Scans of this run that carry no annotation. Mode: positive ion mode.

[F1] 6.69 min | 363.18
Dominant [>60%]: 363.181
Major [25-60%]: 345.170 299.164 285.149 303.159 257.154 327.159 317.175
Minor [5-25%]: 345.133 271.168

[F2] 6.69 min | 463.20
Dominant [>60%]: 463.202
Minor [5-25%]: 367.155 385.167 119.086 339.160 161.096 431.174 307.132 255.102 253.122

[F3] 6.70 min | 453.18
Dominant [>60%]: 421.146 315.123 357.172 301.143 329.138 269.117 255.101 357.131 157.102 161.096

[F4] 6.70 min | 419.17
Dominant [>60%]: 419.169
Minor [5-25%]: 401.152 401.204 355.195 341.139 295.133 107.086 387.143 225.128 253.123

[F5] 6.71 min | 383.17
Dominant [>60%]: 305.138 287.128 333.133 259.133 245.118 227.108 351.142 217.122
Major [25-60%]: 199.112 273.112

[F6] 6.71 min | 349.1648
Dominant [>60%]: 349.164
Major [25-60%]: 331.154 317.097 303.159 271.133 243.138 285.149 229.122
Minor [5-25%]: 257.154 331.191

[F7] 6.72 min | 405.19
Dominant [>60%]: 405.192
Major [25-60%]: 387.184 341.175 327.159
Minor [5-25%]: 281.153 145.102 359.188 369.169 285.150 387.135

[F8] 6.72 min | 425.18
Dominant [>60%]: 347.150 329.138 315.122 287.128 269.118 393.157 259.133 301.143 241.123 283.132

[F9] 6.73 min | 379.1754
Dominant [>60%]: 379.175
Major [25-60%]: 361.165 301.143 255.138 315.158 241.122 343.154 283.132 347.150 273.147

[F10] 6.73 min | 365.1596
Dominant [>60%]: 365.158
Major [25-60%]: 287.128 347.149 347.186 241.123 227.107 199.112 259.133
Minor [5-25%]: 171.117 319.154

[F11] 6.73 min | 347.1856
Dominant [>60%]: 347.186 329.175
Major [25-60%]: 201.127 269.153 229.123 287.164 283.169 241.122 173.132 241.159

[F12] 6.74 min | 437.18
Dominant [>60%]: 437.184
Minor [5-25%]: 419.165 313.143 299.127 359.149 405.154 341.139 327.123 253.123 199.112

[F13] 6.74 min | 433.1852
Dominant [>60%]: 433.186
Minor [5-25%]: 97.101 143.107 95.049 125.096 135.081 145.101 415.171 309.149 131.086

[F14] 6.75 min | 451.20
Dominant [>60%]: 306.110 355.155 373.167 327.159 433.184 119.086 295.133 401.163
Major [25-60%]: 341.138 313.143

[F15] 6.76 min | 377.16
Dominant [>60%]: 377.158
Minor [5-25%]: 299.128 359.149 331.154 271.133 359.186 345.215 225.127 285.149 211.112

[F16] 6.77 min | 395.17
Dominant [>60%]: 395.168
Major [25-60%]: 317.138 271.133 257.117 363.145 377.157 331.154 229.122
Minor [5-25%]: 345.134 299.128

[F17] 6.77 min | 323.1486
Dominant [>60%]: 323.148
Major [25-60%]: 245.117 305.138 217.123 305.174 203.107 259.133 277.144 231.102 231.138

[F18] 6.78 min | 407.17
Dominant [>60%]: 407.169
Minor [5-25%]: 389.157 375.145 329.138 283.133 269.117 301.143 343.155 241.123 227.108

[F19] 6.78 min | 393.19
Dominant [>60%]: 393.192
Major [25-60%]: 329.176 375.183 315.159 297.148 375.138 315.122 269.153 361.125 227.107

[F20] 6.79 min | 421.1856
Dominant [>60%]: 421.188
Major [25-60%]: 403.176
Minor [5-25%]: 343.155 325.143 357.170 283.133 297.148 389.162 315.159 375.182

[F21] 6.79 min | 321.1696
Dominant [>60%]: 321.170 303.159
Major [25-60%]: 275.164 257.154 285.149 229.122 261.148 173.097 215.107 243.138

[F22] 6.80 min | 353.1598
Dominant [>60%]: 353.158
Major [25-60%]: 275.128 229.122 247.133 215.107 335.149 187.112 173.096 257.118 293.138

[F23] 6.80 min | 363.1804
Dominant [>60%]: 363.180
Major [25-60%]: 345.170 285.148 299.164 317.175 257.154 181.142 180.139 327.159 157.102

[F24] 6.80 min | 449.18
Dominant [>60%]: 449.181
Minor [5-25%]: 417.157 371.151 325.145 353.178 385.164 283.135 119.086 357.174 447.350

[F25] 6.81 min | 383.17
Dominant [>60%]: 383.171
Major [25-60%]: 305.140 287.129 245.117 333.136 259.132 273.114
Minor [5-25%]: 231.101 173.097 365.159

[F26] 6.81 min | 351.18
Dominant [>60%]: 351.180 333.170
Major [25-60%]: 273.149 245.117 287.164 315.159 157.101 273.113 245.154 319.117

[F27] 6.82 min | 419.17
Dominant [>60%]: 419.169
Minor [5-25%]: 401.154 373.163 267.138 401.207 109.065 107.086 313.144 295.132 157.101

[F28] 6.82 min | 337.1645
Dominant [>60%]: 337.164
Major [25-60%]: 319.155 259.133 273.149 231.138 217.123 213.127 301.143 291.159 245.117

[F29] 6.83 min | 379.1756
Dominant [>60%]: 379.175
Major [25-60%]: 315.159 301.143 361.164 333.170 283.133 255.138 241.123 347.150
Minor [5-25%]: 273.149

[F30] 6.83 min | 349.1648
Dominant [>60%]: 349.164
Major [25-60%]: 331.154 303.159 271.133 285.149 243.139 229.122 289.144
Minor [5-25%]: 81.070 187.112

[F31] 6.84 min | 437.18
Dominant [>60%]: 437.184
Minor [5-25%]: 419.165 359.149 341.138 313.143 299.128 405.155 239.107 405.277 281.118

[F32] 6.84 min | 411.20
Dominant [>60%]: 273.112 287.128 227.107 315.159 213.091 333.133 231.102 301.143 173.096 347.150

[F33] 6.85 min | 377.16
Dominant [>60%]: 377.158
Major [25-60%]: 359.149
Minor [5-25%]: 271.133 299.127 359.187 313.143 299.164 331.154 253.122 257.117

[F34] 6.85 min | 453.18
Dominant [>60%]: 421.143 315.122 269.117 297.112 375.142 447.348 301.143 199.112 145.101 83.050

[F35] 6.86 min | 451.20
Dominant [>60%]: 355.154 447.348 159.081 401.160 327.159 313.143 433.188 119.086 201.091 327.125

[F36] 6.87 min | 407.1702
Dominant [>60%]: 313.143 331.155 391.176 285.148 257.154
Major [25-60%]: 271.132 253.122 267.138 299.128 285.112

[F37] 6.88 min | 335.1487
Dominant [>60%]: 335.147
Major [25-60%]: 317.175
Minor [5-25%]: 317.138 289.144 229.123 243.138 271.169 257.117 299.164 271.133

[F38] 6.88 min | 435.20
Dominant [>60%]: 417.198 339.159 399.178 403.130 357.172 403.184 283.133 385.169 93.070 157.101

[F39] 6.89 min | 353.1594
Dominant [>60%]: 353.158
Major [25-60%]: 275.128 215.107 335.149 229.122 303.123 173.096 321.134 187.111 247.132

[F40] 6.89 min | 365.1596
Dominant [>60%]: 365.158
Major [25-60%]: 287.128
Minor [5-25%]: 347.186 227.107 329.175 287.164 305.138 241.123 347.149 301.143

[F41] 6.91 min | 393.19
Dominant [>60%]: 393.192
Major [25-60%]: 375.183 297.148 315.159 269.153 227.107 287.128 241.123 329.175 255.139

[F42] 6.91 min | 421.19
Dominant [>60%]: 421.186
Minor [5-25%]: 403.174 325.144 389.164 297.148 283.133 343.155 385.161 339.160 315.159

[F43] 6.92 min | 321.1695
Dominant [>60%]: 139.076 157.086 321.169
Major [25-60%]: 303.159 111.081 93.070 243.138
Minor [5-25%]: 257.153 275.164 215.107

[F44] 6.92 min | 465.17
Dominant [>60%]: 465.169
Minor [5-25%]: 369.172 355.155 93.070 107.086 109.065 433.148 429.192 189.092 119.086

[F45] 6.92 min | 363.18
Dominant [>60%]: 363.181
Major [25-60%]: 345.171 317.175 299.164 285.149 215.107 225.128
Minor [5-25%]: 327.159 303.159 257.153

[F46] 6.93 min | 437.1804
Dominant [>60%]: 437.182
Minor [5-25%]: 405.276 387.264 313.146 405.151 359.152 299.130 341.143 253.123 341.178

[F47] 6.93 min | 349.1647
Dominant [>60%]: 349.164
Major [25-60%]: 331.154 303.159
Minor [5-25%]: 271.133 285.149 243.138 229.123 331.191 313.143 157.101

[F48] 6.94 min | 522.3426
Dominant [>60%]: 522.344
Major [25-60%]: 110.097
Minor [5-25%]: 504.333 434.327 416.315 486.324
Trace [<5%]: 93.070 81.070 95.086 133.101

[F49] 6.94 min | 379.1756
Dominant [>60%]: 379.175
Major [25-60%]: 361.165 301.143 315.159 333.170 347.149 241.123 329.138 283.133 157.102

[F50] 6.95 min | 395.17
Dominant [>60%]: 395.169
Major [25-60%]: 317.138
Minor [5-25%]: 363.144 271.133 257.117 299.128 377.155 229.123 215.107 345.133

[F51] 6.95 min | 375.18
Dominant [>60%]: 375.180
Minor [5-25%]: 357.170 275.128 329.175 297.148 269.115 173.096 215.107 315.160 243.102

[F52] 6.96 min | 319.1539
Dominant [>60%]: 301.143 319.154 255.138 241.123
Major [25-60%]: 259.133 213.128 199.112 283.133
Minor [5-25%]: 273.149 259.097

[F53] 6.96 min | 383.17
Dominant [>60%]: 305.138 245.117 287.128 273.112 333.134 259.132 231.101 227.107
Major [25-60%]: 199.112 203.107

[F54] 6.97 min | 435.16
Dominant [>60%]: 435.158
Minor [5-25%]: 403.133 417.196 297.145 357.171 283.130 385.167 399.180 269.154 211.113

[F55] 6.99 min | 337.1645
Dominant [>60%]: 337.163
Major [25-60%]: 319.154 259.133 273.149 291.159 217.123 245.154 231.138 213.128 171.117

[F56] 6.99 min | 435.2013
Dominant [>60%]: 435.207
Major [25-60%]: 417.196 371.188 107.086 311.164 357.172
Minor [5-25%]: 403.131 215.107 357.131 269.118

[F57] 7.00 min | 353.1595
Dominant [>60%]: 353.158
Major [25-60%]: 275.128 215.107 187.112 307.154 247.133 335.148 321.133 293.137 173.096

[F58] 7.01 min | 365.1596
Dominant [>60%]: 365.158
Minor [5-25%]: 287.128 347.149 347.187 259.133 333.133 301.180 245.117 273.148 227.107

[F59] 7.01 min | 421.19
Dominant [>60%]: 421.185
Major [25-60%]: 145.134
Minor [5-25%]: 403.174 114.092 343.155 389.163 143.086 357.170 297.148 283.132

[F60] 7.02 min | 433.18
Dominant [>60%]: 415.169 401.161 309.148 355.159
Major [25-60%]: 337.143 387.181 295.132 253.122 133.101 93.070

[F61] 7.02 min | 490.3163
Dominant [>60%]: 490.317 110.097
Major [25-60%]: 472.306
Minor [5-25%]: 416.317
Trace [<5%]: 93.070 454.296 462.321 81.070 150.128 444.311

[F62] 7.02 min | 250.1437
Dominant [>60%]: 250.144
Major [25-60%]: 190.123
Minor [5-25%]: 97.065 162.091 134.097 162.128 191.130
Trace [<5%]: 172.112 218.082 176.106

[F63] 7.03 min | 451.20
Dominant [>60%]: 433.180 267.140 109.065 355.154 327.159 419.124 171.117 373.165 253.122 173.097

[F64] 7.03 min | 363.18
Dominant [>60%]: 363.180
Major [25-60%]: 345.170 299.164 285.148 317.175 327.159 243.139 239.143 257.154 173.096

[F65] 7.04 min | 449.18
Dominant [>60%]: 449.178
Minor [5-25%]: 417.150 447.348 119.086 311.128 431.168 353.175 329.139 371.186 109.065

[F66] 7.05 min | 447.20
Dominant [>60%]: 429.193 411.174 383.186 309.148
Major [25-60%]: 369.170 157.102 109.065 93.070 327.161 415.179

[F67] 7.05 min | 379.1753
Dominant [>60%]: 379.175
Major [25-60%]: 361.165 301.143 241.122 255.138 227.107 315.158 347.150 319.154 283.132

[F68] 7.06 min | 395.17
Dominant [>60%]: 395.169
Major [25-60%]: 317.139 257.117 229.123 271.133 345.134 363.145
Minor [5-25%]: 243.138 299.128 377.155

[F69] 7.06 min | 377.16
Dominant [>60%]: 377.158
Minor [5-25%]: 359.149 299.127 331.154 317.139 359.187 225.128 345.135 211.112 183.117

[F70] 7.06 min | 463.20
Dominant [>60%]: 445.182 227.107 413.160 339.159 107.086 119.086 357.171 135.080 293.154 161.096

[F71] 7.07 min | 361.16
Dominant [>60%]: 361.164
Minor [5-25%]: 343.154 255.138 315.159 343.191 297.148 269.154 301.144 283.133 241.123

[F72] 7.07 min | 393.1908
Dominant [>60%]: 393.191
Major [25-60%]: 315.159 297.148 375.183 361.167 315.122 357.169 329.175 269.152 343.155

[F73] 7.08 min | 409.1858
Dominant [>60%]: 409.188
Major [25-60%]: 331.154 285.148 313.143 299.128 271.133 229.123 243.138 359.150 215.106

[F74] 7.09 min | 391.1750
Dominant [>60%]: 149.024 391.175
Minor [5-25%]: 313.143 373.162 345.170 327.159 285.149 331.155 253.122 299.164

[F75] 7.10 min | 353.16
Dominant [>60%]: 353.158
Minor [5-25%]: 275.128 187.112 215.108 173.096 321.133 243.101 335.149 261.113 229.123

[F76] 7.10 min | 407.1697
Dominant [>60%]: 407.169
Minor [5-25%]: 389.155 329.138 375.144 283.133 329.175 389.203 241.123 255.138 269.118

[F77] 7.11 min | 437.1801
Dominant [>60%]: 437.180
Minor [5-25%]: 161.129 387.142 405.151 299.128 313.144 239.108 173.096 253.124 225.128

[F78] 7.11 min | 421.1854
Dominant [>60%]: 421.186
Minor [5-25%]: 343.155 403.174 389.162 325.144 297.148 283.133 157.102 357.168 241.122

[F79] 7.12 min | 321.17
Dominant [>60%]: 321.169
Major [25-60%]: 303.159 261.148 215.107 229.123 275.164 257.154
Minor [5-25%]: 173.096 215.143 243.138

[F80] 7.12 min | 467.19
Dominant [>60%]: 467.192
Minor [5-25%]: 435.286 435.165 417.153 189.091 447.348 389.159 145.101 297.112 119.086

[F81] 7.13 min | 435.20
Dominant [>60%]: 417.196 357.171 403.133 297.148 145.101 371.188 311.163 339.159 385.165 357.133

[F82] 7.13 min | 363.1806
Dominant [>60%]: 363.180 345.170
Major [25-60%]: 285.148 299.164 317.175 243.138 257.153 225.128 327.159 257.117

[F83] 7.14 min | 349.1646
Dominant [>60%]: 349.164
Major [25-60%]: 331.154 271.133 285.149
Minor [5-25%]: 303.159 243.138 331.190 257.154 289.144 303.196

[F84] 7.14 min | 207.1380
Dominant [>60%]: 207.138 151.076
Major [25-60%]: 165.128 109.101 189.127 147.117 107.086 119.086
Minor [5-25%]: 147.081 179.143

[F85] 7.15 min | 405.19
Dominant [>60%]: 405.192
Major [25-60%]: 327.160 387.182
Minor [5-25%]: 267.138 309.148 355.155 373.169 341.176 119.086 313.143

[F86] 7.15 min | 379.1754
Dominant [>60%]: 379.175
Major [25-60%]: 301.143 361.165 319.154 315.159 255.138 273.149 213.128
Minor [5-25%]: 347.150 259.133

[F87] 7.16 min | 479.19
Dominant [>60%]: 479.188
Minor [5-25%]: 159.149 128.107 435.204 461.172 145.102 253.123 159.081 109.065 447.164

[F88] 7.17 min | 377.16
Dominant [>60%]: 377.158
Minor [5-25%]: 359.186 359.148 299.164 299.128 331.154 271.133 229.123 225.127 327.159

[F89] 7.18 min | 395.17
Dominant [>60%]: 395.169
Major [25-60%]: 317.138 363.142
Minor [5-25%]: 377.158 257.117 299.128 335.149 303.123 215.107 345.133

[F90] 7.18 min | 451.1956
Dominant [>60%]: 419.175 313.143 433.183 373.164 107.085 145.102 157.101 119.086 327.159 173.096

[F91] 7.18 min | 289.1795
Dominant [>60%]: 289.180 231.138
Major [25-60%]: 271.169
Minor [5-25%]: 213.128 229.158 205.122 187.112 185.132 189.127 219.138

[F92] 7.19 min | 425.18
Dominant [>60%]: 425.185
Major [25-60%]: 269.118 329.138 287.128 347.149 301.143 227.107 245.116 315.123 215.107

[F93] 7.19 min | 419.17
Dominant [>60%]: 419.168
Minor [5-25%]: 401.202 387.140 401.157 295.133 341.175 355.191 171.117 119.086 383.186

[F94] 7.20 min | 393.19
Dominant [>60%]: 393.191 315.159 375.180
Major [25-60%]: 297.148 329.175 347.187 269.154 357.170 255.102 361.166

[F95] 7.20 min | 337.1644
Dominant [>60%]: 337.163
Major [25-60%]: 319.153 259.133 273.149 217.122 231.139 291.159
Minor [5-25%]: 203.107 277.142 171.117

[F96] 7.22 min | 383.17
Dominant [>60%]: 383.172 245.117 305.138 287.128
Major [25-60%]: 259.133 217.123 227.107 291.123 203.107 273.112

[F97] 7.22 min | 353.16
Dominant [>60%]: 353.158
Major [25-60%]: 275.128 215.107 173.097 335.149 229.122 257.117 293.138 233.117 187.112

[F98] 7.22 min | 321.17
Dominant [>60%]: 321.168
Major [25-60%]: 303.159 243.138 257.154 275.164 215.107
Minor [5-25%]: 187.112 201.091 173.096 157.102

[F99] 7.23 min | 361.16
Dominant [>60%]: 361.164
Minor [5-25%]: 343.154 315.159 255.139 283.133 269.154 297.148 343.192 301.144 237.128

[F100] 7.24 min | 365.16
Dominant [>60%]: 365.158
Major [25-60%]: 287.128 347.186 287.164
Minor [5-25%]: 329.175 199.112 259.133 301.180 333.134 213.127

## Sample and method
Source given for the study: environmental samples
Mass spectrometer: Q Exactive
Study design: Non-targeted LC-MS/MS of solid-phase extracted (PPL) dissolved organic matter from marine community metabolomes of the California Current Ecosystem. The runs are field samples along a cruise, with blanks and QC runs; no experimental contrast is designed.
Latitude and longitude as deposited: 34.85 N, 121.48 W
Material: seawater dissolved organic matter
Method: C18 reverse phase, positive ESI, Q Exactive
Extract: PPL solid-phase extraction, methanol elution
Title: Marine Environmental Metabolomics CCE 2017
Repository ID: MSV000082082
